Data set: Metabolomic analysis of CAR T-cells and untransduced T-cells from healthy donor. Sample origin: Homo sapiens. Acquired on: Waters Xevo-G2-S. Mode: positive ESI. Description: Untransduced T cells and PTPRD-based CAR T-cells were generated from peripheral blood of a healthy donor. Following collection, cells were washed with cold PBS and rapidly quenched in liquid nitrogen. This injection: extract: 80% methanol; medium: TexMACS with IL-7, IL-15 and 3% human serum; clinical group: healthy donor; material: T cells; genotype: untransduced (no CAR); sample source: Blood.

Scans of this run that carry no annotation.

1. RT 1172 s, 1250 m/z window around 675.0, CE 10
84.97,19
95.09,10
133.10,12
184.09,85
201.06,16
227.22,17
242.30,11
279.12,19
303.33,13
321.34,21
338.37,100
339.37,25
357.18,15
371.19,17
385.21,10
393.33,14
399.34,10
443.37,15
447.38,11
487.40,17
531.43,16
537.44,11
575.46,13
619.49,13
628.43,12
663.51,14
786.67,23
787.67,12

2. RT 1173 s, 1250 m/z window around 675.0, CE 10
84.97,21
133.10,13
184.09,100
201.06,18
227.22,18
242.30,11
279.12,19
321.34,15
338.37,73
339.37,19
349.21,11
357.18,17
371.19,19
385.21,11
393.33,16
399.34,11
429.35,11
443.37,17
447.38,11
473.38,11
487.40,19
531.43,16
575.46,15
619.49,14
628.43,14
663.51,15
786.67,26
787.67,14

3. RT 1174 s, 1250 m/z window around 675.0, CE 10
84.97,19
133.10,13
184.09,100
201.06,17
227.22,16
242.30,11
279.12,19
338.37,39
339.37,10
357.18,15
371.19,17
385.21,10
393.33,14
399.34,10
429.35,10
441.33,10
443.37,14
447.38,11
473.38,10
487.40,18
531.43,16
575.46,14
619.49,13
628.43,13
663.51,14
707.55,10
786.67,24
787.67,13

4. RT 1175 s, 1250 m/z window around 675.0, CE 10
84.97,19
133.10,12
184.09,100
201.06,16
227.22,16
242.30,11
279.12,18
338.37,22
349.21,9
357.18,16
371.19,17
385.21,10
393.33,14
399.34,10
429.35,10
441.33,12
443.37,14
447.38,11
473.38,10
487.40,17
531.43,15
575.46,15
619.48,13
628.43,14
663.51,13
707.55,10
786.67,26
787.67,14

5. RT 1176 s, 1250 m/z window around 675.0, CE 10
84.97,21
133.10,13
184.09,100
201.06,17
226.97,9
227.22,17
242.30,11
279.12,18
338.37,14
349.21,10
357.18,16
371.19,18
385.21,10
393.33,14
399.34,10
441.33,13
443.37,15
447.38,11
473.38,10
487.40,17
531.43,15
575.46,15
619.49,13
628.43,14
663.51,13
707.55,10
786.67,26
787.67,14

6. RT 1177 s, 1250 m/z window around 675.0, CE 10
84.97,21
133.10,13
184.09,100
201.06,17
227.22,17
242.30,11
279.12,20
338.37,9
349.21,10
357.18,17
371.19,17
385.21,10
393.33,13
399.34,10
429.35,9
441.33,15
443.37,15
447.38,10
473.38,10
487.40,17
531.43,16
575.46,15
619.49,13
628.43,15
663.51,14
707.55,10
786.67,24
787.67,14

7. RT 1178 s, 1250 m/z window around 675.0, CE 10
84.97,19
133.10,12
149.03,9
184.09,100
201.06,16
226.97,9
227.22,16
242.30,10
279.12,18
349.21,9
357.18,16
371.19,17
385.21,10
393.33,13
399.34,10
441.33,17
443.37,15
447.38,10
473.38,10
487.40,16
531.43,15
575.46,14
619.49,12
628.43,15
663.52,14
707.55,10
786.67,24
787.67,13

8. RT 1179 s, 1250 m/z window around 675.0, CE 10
84.97,20
133.10,13
184.09,100
201.06,17
227.22,15
242.30,11
279.12,18
349.21,11
357.18,17
365.18,10
371.19,18
385.21,11
393.33,13
399.34,11
429.35,10
441.33,22
443.37,16
447.38,10
473.38,10
487.40,16
531.43,16
575.46,14
619.49,14
628.43,17
663.52,14
707.55,10
786.67,25
787.67,14

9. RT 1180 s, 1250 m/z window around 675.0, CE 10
84.97,20
133.10,13
149.03,10
184.09,100
201.06,18
226.97,10
227.22,16
242.30,12
279.12,19
349.21,10
357.18,17
365.18,10
371.19,18
385.21,11
393.33,13
399.34,11
441.33,26
443.37,16
473.38,10
487.40,16
531.43,16
575.46,16
619.49,14
628.43,17
663.51,14
707.55,10
786.67,25
787.67,13

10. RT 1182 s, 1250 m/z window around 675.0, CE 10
84.97,21
133.10,13
149.03,10
184.09,100
201.06,18
227.22,16
242.30,12
279.12,20
349.21,10
357.18,18
371.19,18
385.21,10
393.33,13
399.34,10
441.33,35
442.34,10
443.37,16
473.38,11
487.40,17
531.43,17
575.46,15
619.49,14
628.43,17
663.51,15
707.55,10
786.67,25
787.67,14
1025.81,10

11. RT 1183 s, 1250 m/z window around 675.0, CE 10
84.97,21
133.10,13
149.03,11
184.09,100
201.06,17
227.22,15
242.30,12
279.12,20
349.21,10
357.18,18
371.19,18
385.21,11
393.33,13
399.34,11
441.33,38
442.34,11
443.37,16
473.38,10
487.40,16
531.43,16
575.46,14
619.49,14
628.43,18
663.51,15
707.55,10
786.67,25
787.67,13
1025.81,10

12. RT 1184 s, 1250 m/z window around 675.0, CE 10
84.97,19
133.10,12
149.03,11
184.09,100
201.06,16
226.97,9
227.22,14
242.30,11
279.12,19
357.17,17
371.19,16
385.21,10
393.24,9
393.33,12
399.34,10
441.33,41
442.34,11
443.37,16
473.38,10
487.40,16
531.43,15
575.46,14
619.49,13
628.43,17
663.51,14
707.55,10
786.67,23
787.67,12

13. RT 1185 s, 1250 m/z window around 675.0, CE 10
84.97,21
133.10,12
149.03,11
184.09,100
201.06,17
226.97,9
227.22,14
242.30,11
279.12,19
349.21,10
357.18,18
371.19,17
385.21,10
393.33,13
399.34,10
441.33,45
442.34,13
443.37,16
473.38,10
487.40,15
531.43,15
575.46,15
619.49,13
628.43,18
663.51,14
707.55,11
786.67,22
787.67,11

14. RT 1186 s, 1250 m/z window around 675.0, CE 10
84.97,18
133.10,11
149.03,10
184.09,100
201.06,15
227.22,13
242.30,10
279.12,18
349.21,9
357.18,16
371.19,15
385.21,9
393.33,11
399.34,10
441.33,43
442.34,12
443.37,14
473.38,9
487.40,14
531.43,14
575.46,14
619.49,12
628.43,17
663.51,13
707.55,10
756.62,10
786.67,21
787.67,11

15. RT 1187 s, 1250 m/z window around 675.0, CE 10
84.97,21
133.10,11
149.03,11
184.09,100
201.06,16
226.97,9
227.22,15
242.30,11
279.12,18
357.18,17
371.19,16
385.21,10
393.33,12
399.34,11
441.33,48
442.34,14
443.37,16
473.38,10
487.40,16
531.43,15
575.46,15
619.48,13
628.43,18
663.52,14
707.55,12
756.62,13
786.67,20
787.67,11

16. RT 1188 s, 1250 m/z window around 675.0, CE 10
84.97,20
133.10,12
149.03,11
184.09,100
201.06,16
227.22,15
242.30,10
279.12,19
349.21,9
357.18,17
371.19,16
385.21,10
393.33,11
399.34,9
441.33,48
442.34,14
443.37,16
473.38,9
487.40,14
531.43,15
575.46,14
619.49,13
628.43,17
663.51,13
707.54,11
756.61,13
786.67,20
787.67,10

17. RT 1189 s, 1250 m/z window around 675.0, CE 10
84.97,20
133.10,12
149.03,11
184.09,100
201.06,17
227.22,14
242.30,11
279.11,18
349.21,9
357.17,17
371.19,16
385.21,10
393.33,12
399.34,11
441.33,48
442.34,14
443.37,16
473.38,10
487.40,15
531.43,15
575.46,14
619.49,13
628.43,18
663.51,13
707.55,11
756.61,12
786.67,20
787.67,10

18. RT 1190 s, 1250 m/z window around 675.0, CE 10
84.97,21
133.10,13
149.03,11
184.09,100
201.06,16
227.22,14
242.30,10
279.12,18
349.21,10
357.17,17
371.19,16
385.21,10
393.33,11
399.34,10
441.33,47
442.34,14
443.37,16
473.38,10
487.40,16
531.43,15
575.46,14
619.49,12
628.43,18
663.51,14
707.55,11
756.62,10
786.67,19
787.67,10

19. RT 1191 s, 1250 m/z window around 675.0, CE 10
84.97,22
133.10,13
149.03,11
184.09,100
201.06,18
227.22,14
242.30,12
279.12,20
349.21,10
357.18,18
371.19,16
385.21,10
393.33,12
399.34,11
441.33,49
442.34,14
443.37,17
473.38,11
487.40,16
531.43,16
561.44,10
575.46,15
619.49,14
628.43,19
663.52,15
707.55,11
786.67,19
787.67,11

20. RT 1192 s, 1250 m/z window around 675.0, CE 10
84.97,23
133.10,13
149.03,13
184.09,100
201.06,18
227.22,15
242.30,12
279.12,22
349.21,11
357.18,18
371.19,16
385.21,11
393.33,12
399.34,11
441.33,51
442.34,15
443.37,18
473.38,11
487.40,16
531.43,17
561.44,10
575.46,15
619.49,15
628.43,19
663.51,15
707.55,11
786.67,20
787.67,11

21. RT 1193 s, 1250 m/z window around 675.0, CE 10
84.97,23
133.10,14
149.03,14
184.09,100
201.06,19
227.22,16
242.30,11
279.12,21
349.21,10
357.18,19
371.19,16
385.21,10
393.33,12
399.34,11
441.33,52
442.34,14
443.37,17
473.38,12
487.40,17
531.43,17
561.44,10
575.46,15
619.49,14
628.43,20
663.52,15
707.55,12
786.67,20
787.67,11

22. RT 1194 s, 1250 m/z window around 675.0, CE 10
84.97,25
133.10,14
149.04,14
184.09,100
201.06,20
227.22,16
242.30,11
270.26,10
279.12,21
349.21,11
357.18,19
371.19,16
393.33,12
399.34,12
437.27,10
441.33,55
442.34,16
443.37,17
473.38,11
487.40,17
531.43,17
575.46,16
619.49,15
628.43,21
663.51,16
707.55,11
786.67,20
787.67,11

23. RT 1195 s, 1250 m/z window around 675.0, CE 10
84.97,25
98.97,10
133.10,13
149.03,14
184.09,100
201.06,18
227.22,15
242.30,11
270.26,13
279.12,19
349.21,10
357.18,17
371.19,15
393.33,11
399.34,11
441.33,52
442.34,15
443.37,17
473.38,11
487.40,15
531.43,16
575.46,15
619.49,14
628.43,20
663.52,15
707.55,11
786.67,19
787.67,10

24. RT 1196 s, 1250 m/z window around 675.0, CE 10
84.97,29
98.97,12
133.10,14
149.03,15
184.09,100
201.06,21
227.22,16
242.30,12
270.26,15
279.12,22
349.21,12
351.16,12
357.18,18
371.19,15
393.33,13
399.34,12
441.33,57
442.34,17
443.37,18
473.39,12
487.40,18
531.43,18
575.46,17
619.49,15
628.43,21
663.52,15
707.55,11
786.67,20

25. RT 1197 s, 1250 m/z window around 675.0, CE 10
84.97,30
98.97,13
133.10,14
149.04,15
184.09,100
201.06,19
227.22,16
270.26,15
279.12,21
351.16,12
357.18,17
365.18,11
371.19,15
393.33,13
399.34,12
441.33,57
442.34,17
443.37,19
473.38,11
487.40,17
531.43,18
575.46,16
619.49,15
628.43,21
663.52,16
707.55,12
786.67,20
787.67,11

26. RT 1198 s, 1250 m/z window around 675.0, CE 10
84.97,31
98.97,14
133.10,13
149.03,15
184.09,100
201.06,17
227.22,15
242.30,10
270.26,12
279.12,19
349.21,11
351.16,12
357.17,15
365.18,11
371.19,14
393.33,11
399.34,12
441.33,56
442.34,16
443.37,18
487.40,17
531.43,16
575.46,14
619.49,14
628.43,20
663.51,15
707.55,11
786.67,18

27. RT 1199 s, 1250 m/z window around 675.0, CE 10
84.97,36
98.97,16
133.10,14
149.03,15
184.09,100
201.06,18
227.22,16
242.30,10
279.12,21
349.21,12
351.16,13
357.18,15
365.18,12
371.19,13
393.33,12
399.34,12
441.33,64
442.34,18
443.37,19
473.38,11
487.40,17
531.43,17
575.46,16
619.49,14
628.43,19
663.52,15
707.55,10
786.67,19

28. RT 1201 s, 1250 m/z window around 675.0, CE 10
84.97,40
98.97,17
133.10,14
149.04,15
184.09,100
201.06,17
214.93,11
227.22,15
279.12,19
349.21,11
351.16,15
357.18,13
365.18,13
371.19,11
393.33,11
399.34,12
441.33,64
442.34,19
443.37,18
473.38,11
487.40,17
531.43,17
575.46,16
619.49,15
628.43,20
663.52,15
685.51,12
786.67,18

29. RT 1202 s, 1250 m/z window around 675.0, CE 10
84.97,42
98.97,17
133.10,13
149.03,14
184.09,100
201.06,17
214.93,13
227.22,15
279.12,18
305.18,10
349.21,10
351.16,16
357.18,12
365.18,14
371.19,10
393.33,11
399.34,12
441.33,62
442.34,17
443.37,18
473.38,10
487.40,17
531.43,16
575.46,15
619.49,14
628.43,19
663.52,15
786.67,17

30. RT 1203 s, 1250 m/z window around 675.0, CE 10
84.97,50
98.97,18
133.10,13
149.03,14
184.09,100
201.06,17
214.93,16
227.22,15
279.12,18
295.22,12
349.21,11
351.16,18
357.18,11
365.18,15
393.33,12
399.34,11
441.33,63
442.34,19
443.37,18
473.38,11
487.40,17
531.43,16
575.46,16
619.49,15
628.43,18
663.52,15
707.55,11
786.67,17

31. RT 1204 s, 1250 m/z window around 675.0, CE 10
84.97,55
98.97,18
133.10,13
140.93,11
149.03,15
184.09,100
201.06,15
214.93,18
227.22,15
279.11,18
295.22,12
349.21,11
351.16,19
365.17,16
393.33,11
399.34,12
441.33,60
442.34,18
443.37,18
473.38,11
487.40,17
531.43,16
575.46,16
619.49,14
628.43,18
663.52,14
786.66,16
959.82,11

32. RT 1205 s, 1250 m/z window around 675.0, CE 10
84.97,67
98.97,22
133.10,16
140.93,14
149.03,15
184.09,100
201.06,18
214.93,24
227.22,16
279.12,19
295.22,15
349.21,13
351.16,21
365.18,19
393.24,11
393.33,12
399.34,13
441.33,63
442.34,18
443.37,20
487.40,19
531.43,18
575.46,17
619.49,16
628.43,19
663.51,17
707.55,12
786.67,19

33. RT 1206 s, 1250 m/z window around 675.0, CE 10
84.97,74
98.97,22
133.10,16
140.93,16
149.03,15
184.09,100
201.06,17
214.93,28
227.22,16
279.12,19
295.22,18
349.21,13
351.16,24
365.18,19
379.19,12
393.33,12
399.34,13
441.33,62
442.34,18
443.37,20
473.38,12
487.40,18
531.43,19
575.46,18
619.49,16
628.43,19
663.52,17
786.67,17

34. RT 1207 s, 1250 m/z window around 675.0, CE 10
84.97,83
98.97,25
133.10,16
140.93,18
149.03,15
184.09,100
201.06,17
214.93,32
227.22,16
279.12,20
295.22,19
323.25,13
349.21,13
351.16,26
365.18,22
379.19,14
393.33,13
399.34,13
441.33,62
442.34,17
443.37,20
487.40,19
531.43,20
575.46,18
619.49,16
628.43,18
663.51,17
786.67,18

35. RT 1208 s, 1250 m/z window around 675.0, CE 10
84.97,94
98.97,26
133.10,18
140.93,21
149.03,15
184.09,100
201.06,17
214.93,36
227.22,16
279.12,19
295.22,21
323.25,14
349.21,13
351.16,28
365.18,24
379.19,14
393.33,13
399.34,14
441.33,61
442.34,17
443.37,20
487.40,20
531.43,19
575.46,17
619.49,17
628.43,19
663.51,16
786.67,17

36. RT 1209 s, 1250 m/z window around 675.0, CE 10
84.97,100
98.97,27
133.10,17
140.93,24
149.03,15
184.09,91
201.06,17
214.93,42
227.22,15
279.12,19
295.22,22
323.25,15
349.21,12
351.16,29
365.18,24
379.19,16
393.33,13
399.34,14
441.33,59
442.34,17
443.37,21
487.40,19
531.43,20
575.46,18
619.49,16
628.43,17
663.51,16
786.67,16

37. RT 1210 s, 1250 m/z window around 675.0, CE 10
84.97,100
98.97,24
133.10,16
140.93,24
149.04,14
184.09,81
201.06,16
214.93,42
227.22,15
279.12,17
295.22,22
323.25,16
349.21,12
351.16,28
365.18,25
379.19,15
399.34,13
441.33,55
442.34,16
443.37,20
487.40,18
531.43,18
575.46,16
619.49,15
628.43,16
663.51,16
707.55,12
786.67,16

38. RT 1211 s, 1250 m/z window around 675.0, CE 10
84.97,100
98.97,24
133.10,15
140.93,26
184.09,68
201.06,15
214.93,44
227.22,14
279.12,16
295.22,21
323.25,18
349.21,12
351.16,27
365.18,23
379.19,15
399.34,12
441.33,49
442.34,14
443.37,18
487.40,16
531.43,16
575.46,15
619.48,15
628.43,13
663.52,12
786.67,13
796.58,14
818.59,12

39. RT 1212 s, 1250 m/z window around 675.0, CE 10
84.97,100
98.97,21
133.10,14
140.93,25
184.09,57
201.06,14
214.93,44
227.22,12
279.11,15
295.22,19
323.25,18
351.16,27
365.17,23
379.19,14
441.33,41
442.34,12
443.37,15
487.40,14
531.43,13
575.46,13
619.49,12
628.43,11
663.51,11
774.56,12
786.67,11
796.58,15
797.08,13
818.59,11

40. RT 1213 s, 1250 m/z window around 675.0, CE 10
84.97,100
98.97,19
133.10,12
140.93,26
184.09,47
201.06,12
214.93,44
227.22,11
279.12,14
295.22,19
323.25,19
349.21,10
351.16,26
365.18,22
379.19,14
441.33,36
442.34,10
443.37,13
487.40,13
531.43,12
575.46,12
619.49,10
663.51,11
752.55,11
774.57,14
775.07,12
796.58,14
797.08,12

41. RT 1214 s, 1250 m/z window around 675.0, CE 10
71.96,9
84.97,100
98.97,16
133.10,10
140.93,26
170.94,10
184.09,35
201.06,10
214.93,45
279.12,12
295.22,17
323.25,18
351.16,25
365.18,22
379.19,14
441.33,28
442.34,8
443.37,10
487.40,10
531.43,10
575.46,9
619.49,9
752.55,13
753.05,10
774.57,13
775.07,12
796.58,10
797.08,8

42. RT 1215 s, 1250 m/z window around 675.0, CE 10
70.99,8
71.96,8
84.97,100
98.97,14
126.00,8
133.10,8
140.93,27
156.90,7
170.94,10
184.09,21
198.96,8
201.06,9
214.93,45
279.12,10
295.22,15
323.25,15
351.16,25
365.18,21
379.19,14
441.33,23
443.37,9
487.40,8
531.43,8
575.46,8
752.55,13
753.05,9
774.57,10
775.07,9

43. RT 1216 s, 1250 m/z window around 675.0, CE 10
70.99,8
71.96,8
84.97,100
98.97,12
126.00,9
133.10,6
136.93,7
140.93,26
156.90,8
162.99,7
170.94,9
184.09,12
198.96,7
201.06,7
214.93,46
279.12,8
295.22,13
323.25,12
351.16,23
365.18,20
379.19,13
425.18,6
441.33,17
443.37,7
730.54,7
752.55,10
753.05,7
774.56,6

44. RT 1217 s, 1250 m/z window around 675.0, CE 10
70.99,8
71.96,8
84.97,100
98.97,11
126.00,8
136.93,6
140.93,25
156.90,7
162.99,6
170.94,9
184.09,7
198.96,6
201.06,6
214.93,47
279.12,7
293.20,5
295.22,10
305.13,5
323.25,10
344.90,5
351.16,23
365.18,19
379.19,12
425.19,6
441.33,12
730.54,5
752.55,6
753.05,5

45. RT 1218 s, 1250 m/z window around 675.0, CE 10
70.99,7
71.96,8
84.97,100
85.06,4
98.97,10
126.00,8
136.93,6
140.93,25
156.90,8
162.99,6
170.94,9
198.96,5
201.06,5
214.93,46
222.99,4
279.12,6
295.22,8
305.13,6
323.25,7
344.90,5
351.16,22
352.16,4
365.18,17
379.19,11
392.19,4
425.19,4
441.33,8
752.55,4

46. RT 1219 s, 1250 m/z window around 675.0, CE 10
70.99,7
71.96,8
84.97,100
85.06,4
98.97,9
126.00,8
136.93,5
140.93,23
156.90,8
162.99,6
170.94,9
184.90,4
188.93,4
198.96,5
201.06,5
214.93,43
238.90,4
279.12,6
295.22,6
305.13,5
323.25,6
337.14,4
344.90,4
351.16,20
352.16,4
365.18,16
379.19,11
441.33,5

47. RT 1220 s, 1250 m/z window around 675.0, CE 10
70.99,7
71.96,8
84.97,100
85.06,4
98.97,9
100.96,4
126.00,8
136.93,5
140.93,20
156.90,9
162.99,5
170.94,8
184.90,5
188.93,4
198.96,5
201.06,6
214.93,38
238.90,5
279.12,6
295.22,5
305.13,5
323.25,4
344.90,4
351.16,19
352.16,4
365.17,15
379.19,10
441.33,4

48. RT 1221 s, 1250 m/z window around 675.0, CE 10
70.99,7
71.96,8
84.97,100
85.06,4
98.97,11
100.96,4
126.00,8
136.93,5
140.93,17
156.90,11
162.99,5
170.94,7
184.90,6
188.93,4
192.96,4
194.95,3
198.96,4
201.06,6
214.93,32
238.90,6
240.90,3
279.12,7
295.22,4
305.13,5
351.16,18
352.16,4
365.18,15
379.19,9

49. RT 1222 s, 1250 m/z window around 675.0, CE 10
70.99,7
71.96,7
84.97,100
85.06,4
98.97,12
100.96,5
101.96,4
105.97,4
124.97,4
126.00,8
136.93,5
140.93,15
156.90,12
162.99,5
170.94,6
184.90,7
192.95,6
194.95,4
198.95,4
201.06,7
214.93,26
238.90,5
252.93,4
279.12,8
305.13,5
351.16,17
365.18,13
379.19,9

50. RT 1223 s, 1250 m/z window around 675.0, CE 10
70.99,7
71.96,8
84.97,100
97.98,6
98.97,14
100.96,6
101.96,5
116.98,5
124.97,5
126.00,8
136.07,5
136.93,5
140.93,13
156.90,15
162.99,5
170.94,4
184.90,8
192.96,8
194.95,5
201.06,10
214.93,22
224.93,4
238.90,5
252.93,6
279.12,10
351.16,16
365.17,13
379.19,8

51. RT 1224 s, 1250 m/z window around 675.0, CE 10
70.99,6
71.96,7
84.97,100
97.98,8
98.97,17
100.96,7
101.96,6
104.02,6
116.99,7
124.97,8
126.00,8
136.07,11
136.93,5
140.93,11
156.90,17
172.95,5
184.90,10
192.96,9
194.95,5
201.06,12
214.93,17
224.93,5
238.90,5
252.93,8
279.12,13
351.16,15
365.17,12
379.19,7
